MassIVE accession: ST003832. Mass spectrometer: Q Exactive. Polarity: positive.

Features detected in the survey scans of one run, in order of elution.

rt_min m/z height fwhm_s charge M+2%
9.32 85.028 2.4e5 16 - -
9.32 588.086 2.1e5 17 - -
9.32 421.110 1.8e5 13 - -
9.32 293.084 1.5e5 15 - -
9.32 275.087 9.7e4 16 - -
9.35 228.090 2.9e5 17 - -
9.35 278.086 2.7e5 20 - -
9.35 266.086 2.3e5 17 - -
9.35 398.016 2.1e5 16 - -
9.35 171.040 1.9e5 16 - -
9.35 156.029 1.9e5 17 - -
9.35 197.056 1.3e5 10 - -
9.35 386.092 1.2e5 15 - -
9.35 157.080 1.2e5 23 - -
9.35 100.076 1.1e5 23 - -
9.35 98.023 1.1e5 12 - -
9.35 88.052 6.7e4 12 - -
9.37 272.043 2.4e5 17 - -
9.37 133.020 2.1e5 15 - -
9.37 200.025 1.9e5 15 - -
9.37 111.008 1.6e5 16 - -
9.37 176.055 1.5e5 15 - -
9.37 259.092 1.3e5 9 - -
9.37 570.074 1.3e5 13 - -
9.37 566.060 1.3e5 15 - -
9.37 277.102 1.2e5 9 - -
9.37 172.116 1.2e5 25 - -
9.37 422.108 1.2e5 16 - -
9.37 158.045 1.1e5 10 - -
9.37 276.195 1.0e5 12 - -
9.37 440.119 1.0e5 12 - -
9.40 551.073 4.4e5 22 - -
9.40 159.029 3.8e5 15 - -
9.40 742.093 3.4e5 16 - -
9.40 114.091 3.3e5 36 - -
9.40 372.044 2.9e5 19 - -
9.40 567.053 2.8e5 20 1 -
9.40 231.097 2.3e5 23 - -
9.40 173.056 2.2e5 16 - -
9.40 146.981 2.2e5 17 - -
9.40 426.104 2.1e5 17 - -
9.40 268.102 2.0e5 23 - -
9.40 245.065 1.9e5 17 - -
9.40 738.133 1.9e5 16 - -
9.40 473.119 1.8e5 15 - -
9.40 593.041 1.8e5 12 - -
9.40 217.082 1.7e5 12 - -
9.40 369.085 1.6e5 15 - -
9.40 554.115 1.6e5 16 - -
9.40 97.028 1.3e5 20 - -
9.40 408.093 1.2e5 16 - -
9.40 189.050 1.2e5 10 - -
9.40 575.031 1.1e5 15 - -
9.40 412.088 1.1e5 16 - -
9.40 456.061 9.9e4 12 - -
9.40 218.995 9.7e4 9 - -
9.40 284.530 9.7e4 9 - -
9.42 435.019 4.8e5 20 1 -
9.42 380.099 4.7e5 13 - -
9.42 87.044 4.0e5 10 - -
9.42 86.060 3.9e5 17 - -
9.42 113.023 3.2e5 17 - -
9.42 213.048 2.9e5 15 - -
9.42 240.047 2.4e5 15 - -
9.42 230.027 2.3e5 9 - -
9.42 218.066 2.3e5 19 - -
9.42 276.071 2.1e5 15 - -
9.42 146.045 1.6e5 12 - -
9.42 276.040 1.2e5 15 - -
9.42 296.097 1.2e5 20 - -
9.42 133.102 1.2e5 7 - -
9.42 128.034 1.2e5 19 - -
9.42 214.032 1.1e5 13 - -
9.42 366.083 9.2e4 13 - -
9.42 232.081 8.3e4 16 - -
9.42 417.044 7.5e4 7 - -
9.42 395.093 6.6e4 6 - -
9.45 101.060 2.7e5 17 - -
9.45 321.092 2.0e5 19 - -
9.45 666.131 1.5e5 10 - -
9.45 280.102 1.3e5 15 - -
9.45 342.102 1.1e5 9 - -
9.45 379.101 1.1e5 12 - -
9.45 144.029 9.5e4 13 - -
9.45 559.056 9.2e4 12 - -
9.45 248.076 9.0e4 16 - -
9.45 367.102 8.8e4 10 - -
9.45 207.061 7.8e4 12 - -
9.45 143.082 7.3e4 7 - -
9.47 263.087 3.2e5 12 - -
9.47 385.054 3.1e5 9 - -
9.47 298.096 2.6e5 15 - -
9.47 339.103 2.6e5 16 - -
9.47 431.059 2.2e5 10 - -
9.47 461.016 2.1e5 19 - -
9.47 744.092 2.0e5 16 - -
9.47 294.082 2.0e5 16 - -
9.47 552.075 1.7e5 22 - -
9.47 315.011 1.7e5 20 - -
9.47 210.097 1.5e5 10 - -
